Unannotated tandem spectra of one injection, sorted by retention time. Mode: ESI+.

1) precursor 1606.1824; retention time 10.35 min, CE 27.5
-----
184.074 (999)
185.077 (41)
673.525 (30)
-----

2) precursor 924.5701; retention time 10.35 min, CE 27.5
-----
86.097 (263)
91.951 (132)
146.982 (455)
651.538 (133)
673.519 (999)
797.513 (290)
856.585 (135)
-----

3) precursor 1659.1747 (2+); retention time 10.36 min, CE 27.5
-----
228.181 (62)
232.491 (53)
234.224 (60)
387.182 (76)
409.367 (74)
423.389 (69)
573.487 (99)
673.522 (999)
674.526 (455)
675.526 (165)
697.480 (137)
756.555 (162)
757.545 (122)
790.558 (93)
797.513 (603)
798.520 (217)
856.590 (633)
857.584 (336)
1758.874 (114)
2994.853 (115)
-----

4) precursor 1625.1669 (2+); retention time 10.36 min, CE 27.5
-----
286.753 (144)
308.595 (144)
360.671 (159)
506.367 (149)
673.520 (999)
674.522 (687)
731.500 (391)
732.508 (458)
791.582 (187)
797.511 (485)
798.512 (393)
856.592 (380)
857.587 (403)
890.290 (179)
-----

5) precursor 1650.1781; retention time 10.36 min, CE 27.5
-----
146.982 (393)
148.719 (87)
184.074 (999)
198.090 (131)
198.966 (84)
236.365 (101)
264.313 (102)
264.341 (110)
286.947 (118)
633.523 (222)
673.520 (933)
674.527 (458)
757.525 (502)
797.515 (412)
856.594 (296)
880.967 (140)
1412.756 (158)
-----

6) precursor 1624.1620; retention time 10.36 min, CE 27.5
-----
146.982 (221)
160.568 (69)
164.171 (61)
184.074 (999)
185.076 (63)
194.823 (79)
205.640 (66)
224.587 (76)
241.587 (87)
325.119 (89)
469.795 (105)
471.382 (111)
487.663 (89)
607.511 (128)
673.522 (673)
674.523 (127)
731.505 (182)
797.517 (166)
856.591 (133)
-----

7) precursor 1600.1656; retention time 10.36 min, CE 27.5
-----
124.283 (63)
130.512 (74)
146.982 (354)
160.506 (87)
184.074 (471)
198.047 (92)
208.131 (84)
230.579 (88)
272.636 (97)
282.643 (108)
365.053 (119)
673.519 (999)
707.503 (358)
766.579 (237)
797.513 (317)
856.583 (257)
929.465 (125)
1244.014 (165)
1376.020 (142)
-----

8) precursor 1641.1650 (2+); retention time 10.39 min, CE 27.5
-----
551.507 (40)
573.486 (148)
574.490 (46)
623.505 (41)
651.539 (55)
652.543 (39)
673.519 (999)
674.522 (455)
675.529 (75)
697.480 (123)
698.482 (48)
756.556 (166)
757.558 (78)
797.512 (593)
798.516 (273)
799.529 (35)
806.579 (37)
856.586 (528)
857.588 (305)
858.590 (65)
3192.752 (31)
-----

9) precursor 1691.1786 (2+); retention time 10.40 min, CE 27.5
-----
651.536 (85)
652.542 (40)
673.519 (999)
674.522 (467)
797.511 (579)
798.515 (290)
856.586 (520)
857.589 (290)
-----

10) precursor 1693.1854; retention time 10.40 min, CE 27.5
-----
146.982 (352)
184.074 (94)
198.090 (84)
513.238 (38)
651.545 (71)
652.539 (115)
653.548 (71)
673.519 (739)
674.523 (999)
675.527 (588)
676.528 (138)
797.511 (199)
798.515 (382)
799.517 (206)
800.520 (54)
856.592 (141)
857.594 (160)
858.595 (115)
859.593 (35)
1619.153 (33)
-----

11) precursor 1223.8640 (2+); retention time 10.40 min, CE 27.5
-----
551.508 (89)
552.512 (31)
573.488 (189)
574.492 (49)
651.532 (90)
673.519 (999)
674.523 (295)
694.512 (39)
697.480 (179)
698.486 (52)
756.554 (237)
757.562 (51)
797.511 (520)
798.514 (120)
856.586 (406)
857.593 (157)
-----

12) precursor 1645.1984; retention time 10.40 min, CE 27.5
-----
125.000 (35)
146.981 (49)
184.074 (999)
185.077 (49)
673.518 (74)
797.507 (30)
-----

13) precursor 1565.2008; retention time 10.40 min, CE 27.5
-----
184.074 (999)
834.601 (33)
-----

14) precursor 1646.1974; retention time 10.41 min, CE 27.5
-----
124.999 (31)
146.982 (102)
184.074 (999)
185.077 (109)
198.090 (47)
673.518 (240)
674.523 (97)
797.514 (79)
798.516 (41)
856.587 (58)
1093.020 (35)
-----

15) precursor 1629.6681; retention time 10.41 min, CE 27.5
-----
125.000 (33)
146.982 (94)
184.074 (999)
185.077 (54)
198.090 (39)
673.520 (161)
674.523 (79)
797.514 (62)
856.583 (66)
-----

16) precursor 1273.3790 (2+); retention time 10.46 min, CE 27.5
-----
462.573 (39)
633.791 (45)
651.534 (99)
673.519 (999)
674.521 (256)
740.197 (39)
797.513 (458)
798.517 (128)
856.588 (333)
857.588 (100)
861.333 (37)
1073.433 (44)
1497.906 (44)
1699.635 (53)
2176.255 (50)
-----

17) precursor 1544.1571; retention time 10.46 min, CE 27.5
-----
146.982 (237)
184.074 (999)
198.090 (32)
577.525 (67)
578.525 (52)
599.508 (148)
600.504 (140)
601.510 (62)
723.498 (78)
724.496 (108)
782.564 (91)
783.575 (92)
784.578 (45)
-----

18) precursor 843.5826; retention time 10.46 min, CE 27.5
-----
86.097 (282)
91.953 (999)
146.983 (492)
260.168 (133)
660.541 (240)
778.819 (174)
784.524 (274)
-----

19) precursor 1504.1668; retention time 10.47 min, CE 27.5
-----
125.000 (38)
184.074 (999)
-----

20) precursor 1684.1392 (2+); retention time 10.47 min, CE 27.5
-----
236.962 (79)
262.262 (75)
292.445 (89)
311.610 (86)
397.011 (121)
440.352 (103)
522.325 (122)
599.507 (267)
673.517 (999)
673.608 (106)
674.524 (417)
703.648 (110)
723.499 (237)
749.797 (124)
782.571 (464)
797.512 (611)
856.589 (505)
857.586 (275)
1080.882 (121)
1312.865 (139)
1346.252 (134)
1365.173 (127)
-----

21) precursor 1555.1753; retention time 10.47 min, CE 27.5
-----
146.982 (193)
184.074 (999)
185.077 (64)
198.090 (41)
507.531 (41)
507.600 (41)
507.735 (30)
573.485 (47)
599.505 (83)
673.519 (52)
674.536 (56)
710.135 (39)
723.500 (59)
782.569 (47)
861.285 (36)
1143.015 (41)
-----

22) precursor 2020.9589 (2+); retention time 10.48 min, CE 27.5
-----
296.338 (69)
349.074 (87)
573.487 (167)
577.524 (91)
599.505 (344)
600.504 (132)
673.518 (999)
674.521 (332)
697.486 (122)
723.500 (362)
724.498 (179)
756.553 (305)
782.566 (535)
783.579 (171)
797.510 (666)
798.515 (198)
856.586 (881)
857.584 (386)
858.599 (130)
926.640 (117)
940.354 (114)
1026.730 (128)
-----

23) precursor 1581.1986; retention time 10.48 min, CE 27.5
-----
146.982 (228)
184.074 (999)
185.077 (83)
198.090 (35)
483.229 (35)
577.519 (51)
578.522 (41)
599.504 (130)
600.510 (81)
673.519 (51)
674.525 (69)
723.498 (72)
724.506 (47)
782.570 (72)
783.575 (90)
798.525 (43)
930.994 (39)
1202.652 (41)
-----

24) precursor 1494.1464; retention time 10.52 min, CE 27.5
-----
184.074 (999)
-----

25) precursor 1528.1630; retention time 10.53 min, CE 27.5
-----
146.983 (96)
184.074 (999)
198.090 (38)
442.170 (32)
570.528 (42)
577.521 (30)
599.501 (68)
600.508 (35)
723.491 (41)
1213.712 (36)
-----

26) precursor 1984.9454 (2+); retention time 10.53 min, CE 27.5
-----
331.528 (93)
364.209 (98)
424.491 (89)
477.725 (111)
538.272 (118)
577.519 (151)
599.499 (524)
600.512 (271)
608.468 (137)
649.524 (167)
673.522 (417)
674.523 (222)
723.497 (778)
724.505 (231)
756.563 (188)
782.567 (999)
783.573 (405)
797.511 (320)
798.517 (124)
856.587 (286)
857.590 (322)
1605.310 (148)
1663.485 (148)
3042.064 (157)
3192.854 (172)
-----

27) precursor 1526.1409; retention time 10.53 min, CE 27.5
-----
112.227 (72)
125.000 (71)
130.076 (69)
146.982 (276)
155.772 (71)
173.708 (65)
184.074 (999)
185.077 (230)
186.078 (154)
252.504 (75)
561.525 (123)
577.517 (92)
599.498 (217)
707.493 (251)
716.937 (89)
723.487 (136)
782.559 (142)
823.562 (86)
1419.930 (91)
-----

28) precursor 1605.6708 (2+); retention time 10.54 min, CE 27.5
-----
232.162 (164)
599.500 (897)
600.508 (377)
673.518 (636)
723.504 (458)
782.568 (999)
783.577 (271)
856.596 (400)
857.608 (266)
971.336 (240)
1198.213 (238)
2465.534 (277)
3127.416 (293)
3178.285 (309)
-----

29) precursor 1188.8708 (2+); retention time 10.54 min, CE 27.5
-----
181.258 (119)
184.074 (999)
204.309 (129)
208.377 (133)
216.049 (150)
246.983 (165)
269.920 (143)
577.523 (293)
599.507 (527)
600.507 (315)
649.507 (227)
651.532 (208)
723.496 (339)
724.493 (209)
782.576 (479)
783.575 (285)
2023.287 (279)
-----

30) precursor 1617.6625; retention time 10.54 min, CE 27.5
-----
146.982 (824)
184.074 (116)
188.008 (48)
198.089 (124)
408.641 (51)
577.521 (206)
578.527 (167)
599.504 (550)
600.506 (379)
601.510 (57)
651.536 (103)
652.538 (82)
673.519 (999)
673.623 (72)
674.522 (817)
675.522 (54)
679.202 (47)
723.494 (289)
724.500 (246)
782.571 (335)
783.569 (231)
797.510 (316)
798.518 (351)
799.507 (49)
856.587 (160)
857.590 (189)
1132.271 (53)
1318.567 (59)
-----

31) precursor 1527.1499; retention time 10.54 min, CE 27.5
-----
143.810 (117)
146.982 (404)
151.212 (100)
184.074 (999)
442.561 (112)
583.504 (179)
599.504 (280)
600.508 (248)
660.664 (116)
707.499 (170)
708.503 (163)
782.568 (127)
1056.178 (136)
-----

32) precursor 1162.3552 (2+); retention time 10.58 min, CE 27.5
-----
198.089 (51)
467.257 (46)
577.521 (290)
578.525 (81)
599.503 (999)
600.507 (269)
723.496 (761)
724.500 (240)
782.569 (983)
783.572 (316)
-----

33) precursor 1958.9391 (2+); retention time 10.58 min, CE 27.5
-----
577.523 (170)
578.525 (40)
599.504 (596)
600.507 (172)
673.520 (205)
674.523 (69)
723.496 (637)
724.498 (212)
725.500 (38)
782.424 (36)
782.569 (999)
783.574 (365)
784.575 (58)
797.511 (193)
798.515 (66)
856.586 (231)
857.585 (65)
1542.146 (50)
1543.147 (33)
-----

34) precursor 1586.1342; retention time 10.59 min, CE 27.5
-----
125.000 (42)
146.982 (50)
184.074 (999)
599.507 (58)
600.510 (31)
723.500 (52)
760.594 (49)
782.574 (56)
783.574 (32)
1064.805 (30)
1108.716 (31)
-----

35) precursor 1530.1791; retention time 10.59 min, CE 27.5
-----
125.000 (41)
146.982 (267)
184.074 (999)
185.078 (31)
198.090 (42)
573.486 (43)
577.522 (72)
599.504 (153)
600.505 (56)
723.492 (95)
724.495 (45)
756.551 (32)
782.568 (101)
783.568 (41)
-----

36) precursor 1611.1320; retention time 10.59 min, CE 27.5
-----
114.102 (60)
146.982 (999)
183.882 (98)
184.074 (200)
198.088 (97)
247.983 (93)
329.739 (100)
356.156 (107)
373.727 (102)
460.723 (115)
577.522 (462)
578.526 (262)
599.502 (930)
600.501 (723)
723.493 (825)
724.498 (359)
782.570 (989)
783.576 (588)
-----

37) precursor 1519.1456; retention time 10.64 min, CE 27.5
-----
125.000 (36)
146.982 (39)
184.074 (999)
-----

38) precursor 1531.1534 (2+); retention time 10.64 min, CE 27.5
-----
478.331 (117)
504.347 (274)
505.351 (57)
507.649 (50)
577.521 (224)
578.527 (79)
599.503 (788)
600.506 (345)
601.507 (45)
695.986 (31)
723.495 (612)
724.498 (278)
725.505 (36)
760.587 (458)
761.592 (202)
762.596 (67)
774.612 (50)
775.600 (40)
782.569 (999)
783.571 (550)
784.577 (95)
1023.745 (38)
1151.870 (87)
1152.374 (65)
1396.566 (32)
1520.160 (72)
1521.169 (56)
1543.152 (48)
-----

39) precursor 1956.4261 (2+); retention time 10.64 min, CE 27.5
-----
577.521 (152)
578.524 (32)
599.504 (450)
600.504 (86)
723.497 (496)
724.498 (90)
782.423 (36)
782.569 (999)
783.570 (220)
784.574 (31)
1542.130 (96)
1543.121 (35)
-----

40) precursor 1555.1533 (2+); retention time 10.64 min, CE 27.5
-----
467.256 (65)
507.712 (38)
577.522 (210)
578.522 (43)
580.750 (35)
599.503 (791)
600.508 (313)
603.538 (49)
604.543 (41)
625.521 (250)
626.523 (96)
723.497 (626)
724.499 (256)
749.512 (230)
750.514 (57)
782.570 (999)
783.571 (410)
808.584 (339)
809.593 (130)
1526.262 (48)
-----

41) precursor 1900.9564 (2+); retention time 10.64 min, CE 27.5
-----
599.502 (109)
723.497 (60)
760.587 (999)
761.592 (319)
774.605 (111)
782.568 (129)
783.570 (76)
899.121 (80)
988.709 (65)
1490.623 (74)
1520.188 (267)
1521.161 (150)
2164.194 (69)
2466.476 (87)
-----

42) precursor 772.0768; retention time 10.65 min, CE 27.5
-----
86.097 (39)
91.950 (50)
184.074 (999)
185.078 (102)
-----

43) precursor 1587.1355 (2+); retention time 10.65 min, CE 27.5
-----
251.729 (227)
507.657 (338)
565.970 (326)
599.504 (999)
723.500 (623)
724.506 (508)
734.765 (353)
782.570 (762)
901.873 (351)
1037.694 (357)
1600.325 (441)
2178.099 (386)
-----

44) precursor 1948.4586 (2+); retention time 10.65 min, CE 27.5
-----
463.869 (49)
504.344 (68)
577.522 (174)
599.505 (606)
600.508 (199)
625.524 (86)
673.517 (67)
674.529 (69)
723.496 (619)
724.498 (120)
749.507 (54)
760.587 (91)
766.396 (65)
773.525 (55)
782.570 (999)
783.568 (413)
808.588 (194)
809.589 (69)
832.579 (133)
1230.619 (68)
1338.710 (77)
1543.138 (87)
2668.679 (69)
2785.047 (71)
3673.475 (76)
-----

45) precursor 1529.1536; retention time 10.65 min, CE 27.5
-----
121.987 (31)
125.001 (35)
143.197 (32)
146.983 (221)
184.074 (999)
185.079 (52)
192.587 (32)
194.683 (37)
198.089 (59)
199.987 (32)
415.423 (33)
577.521 (48)
599.502 (145)
600.505 (53)
637.530 (33)
648.648 (39)
697.491 (39)
723.484 (67)
782.560 (92)
984.849 (38)
1271.065 (40)
-----

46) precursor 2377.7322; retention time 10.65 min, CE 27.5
-----
184.074 (135)
198.090 (260)
262.988 (143)
347.875 (144)
371.040 (150)
445.232 (157)
577.525 (188)
599.503 (999)
600.510 (286)
673.518 (223)
684.925 (178)
723.504 (659)
724.500 (323)
782.568 (744)
783.573 (274)
1002.048 (228)
1124.403 (210)
-----

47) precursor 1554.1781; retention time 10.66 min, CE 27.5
-----
110.043 (34)
117.059 (34)
142.722 (37)
146.982 (169)
161.403 (41)
182.995 (48)
184.074 (999)
189.327 (46)
202.700 (44)
214.835 (49)
249.287 (53)
275.213 (50)
358.113 (52)
359.694 (57)
430.695 (75)
599.504 (154)
723.506 (100)
-----

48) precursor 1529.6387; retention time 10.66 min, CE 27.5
-----
125.354 (31)
146.089 (35)
146.982 (343)
184.074 (999)
185.060 (36)
185.076 (61)
198.090 (73)
245.115 (38)
409.070 (40)
551.505 (45)
573.488 (68)
577.519 (92)
599.500 (230)
600.504 (39)
723.488 (114)
782.563 (157)
-----

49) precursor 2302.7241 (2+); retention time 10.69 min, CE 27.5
-----
577.520 (127)
599.503 (432)
600.505 (83)
723.496 (550)
724.498 (100)
774.604 (43)
782.570 (999)
783.573 (246)
1542.150 (109)
1543.153 (54)
-----

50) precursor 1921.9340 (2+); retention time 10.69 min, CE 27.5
-----
577.522 (146)
578.525 (33)
599.503 (526)
600.508 (132)
723.495 (511)
724.499 (150)
774.604 (39)
782.569 (999)
783.573 (316)
784.575 (32)
1542.171 (74)
1543.155 (49)
-----

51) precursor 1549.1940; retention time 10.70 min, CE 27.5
-----
184.074 (999)
185.077 (159)
186.078 (46)
-----

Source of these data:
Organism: Mus musculus
Mass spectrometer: Thermo Q Exactive Orbitrap
Treatment: vehicle
Medium: control diet
Material: blood plasma
Sample: diet: ctrl; sample source: Plasma; chromatography: Reversed phase; Thermo Acclaim C30 (150 x 2.1mm,3um)
Data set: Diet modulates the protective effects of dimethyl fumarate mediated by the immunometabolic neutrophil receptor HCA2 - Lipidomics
